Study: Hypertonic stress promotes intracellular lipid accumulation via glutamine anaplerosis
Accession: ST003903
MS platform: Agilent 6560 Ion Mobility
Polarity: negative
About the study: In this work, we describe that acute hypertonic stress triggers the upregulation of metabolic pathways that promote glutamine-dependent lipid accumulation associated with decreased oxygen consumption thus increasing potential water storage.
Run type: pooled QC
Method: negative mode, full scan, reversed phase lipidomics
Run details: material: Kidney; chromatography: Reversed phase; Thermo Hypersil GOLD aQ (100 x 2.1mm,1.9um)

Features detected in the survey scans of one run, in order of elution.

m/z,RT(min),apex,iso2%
276.9940,0.27,8.5e3,-
381.3374,0.62,1.1e4,-
242.9908,0.77,7.9e3,-
391.0047,0.87,8.1e3,-
241.0082,0.90,8.1e3,-
318.9994,0.97,7.9e3,-
483.0190,0.97,7.7e3,-
276.9949,1.00,8.9e3,-
269.0012,1.04,8.6e3,-
319.0029,1.04,8.4e3,-
181.9914,1.10,2.0e4,-
319.0655,1.10,1.4e4,-
334.0768,1.10,1.3e4,-
311.0486,1.10,1.1e4,-
151.0502,1.10,1.0e4,-
350.0718,1.10,1.0e4,-
248.0543,1.10,9.8e3,-
335.0636,1.10,8.3e3,-
129.9754,1.10,8.0e3,-
110.0248,1.12,1.9e4,-
200.0561,1.12,1.6e4,-
133.0149,1.12,9.2e3,-
198.0753,1.12,8.9e3,-
125.0353,1.14,2.1e4,-
130.0872,1.14,1.5e4,-
232.0585,1.14,1.3e4,-
491.1593,1.14,1.1e4,-
214.0486,1.14,1.0e4,-
271.0708,1.14,9.5e3,-
341.1154,1.14,9.3e3,-
164.0388,1.15,1.8e4,-
147.0449,1.17,2.0e4,-
172.1216,1.17,1.4e4,-
186.1132,1.17,1.3e4,-
189.0573,1.17,1.1e4,-
357.1100,1.17,1.0e4,-
339.1008,1.19,1.3e4,-
203.0340,1.19,8.7e3,-
159.0664,1.19,8.4e3,-
214.1446,1.20,2.1e4,-
165.0210,1.20,9.7e3,-
307.1756,1.20,9.0e3,-
200.1292,1.20,8.9e3,-
187.0424,1.22,1.9e4,-
211.0973,1.22,1.8e4,-
227.0920,1.22,1.2e4,-
171.1026,1.22,9.9e3,-
173.0821,1.22,8.9e3,-
187.0415,1.25,1.9e4,-
167.1075,1.25,1.7e4,-
201.1140,1.25,8.9e3,-
223.0262,1.27,9.6e3,-
177.0554,1.27,8.6e3,-
225.0047,1.27,8.3e3,-
341.1618,1.29,1.5e4,-
313.1657,1.29,1.3e4,-
195.1389,1.30,2.1e4,-
369.2281,1.30,1.8e4,-
215.1292,1.30,9.6e3,-
358.9987,1.30,9.1e3,-
339.0074,1.30,8.0e3,-
239.1283,1.32,1.5e4,-
299.0219,1.32,1.3e4,-
176.9981,1.32,9.0e3,-
301.0089,1.32,8.2e3,-
341.0046,1.34,1.0e4,-
497.1679,1.34,9.0e3,-
273.0140,1.34,7.9e3,-
373.1871,1.37,1.0e4,-
229.1448,1.37,8.5e3,-
383.0122,1.37,8.1e3,-
315.1965,1.40,2.2e4,-
209.1545,1.40,1.4e4,-
323.0112,1.40,9.8e3,-
259.0013,1.42,1.2e4,-
295.1552,1.42,1.2e4,-
297.0463,1.42,1.1e4,-
271.2057,1.42,1.1e4,-
420.2504,1.42,9.5e3,-
270.2077,1.42,8.6e3,-
243.1612,1.42,8.4e3,-
269.0018,1.42,8.3e3,-
283.1108,1.44,2.2e4,-
291.0063,1.44,1.1e4,-
355.0151,1.44,9.3e3,-
351.0071,1.44,9.2e3,-
193.0872,1.44,8.7e3,-
351.2172,1.45,9.2e3,-
204.9905,1.45,8.8e3,-
194.9898,1.45,8.6e3,-
315.1378,1.47,1.5e4,-
373.0441,1.47,1.2e4,-
309.0002,1.47,9.8e3,-
289.0062,1.47,8.1e3,-
223.0264,1.49,1.2e4,-
405.0141,1.49,9.4e3,-
257.0031,1.49,7.7e3,-
235.1702,1.50,1.1e4,-
241.0085,1.50,9.3e3,-
319.0020,1.50,9.1e3,-
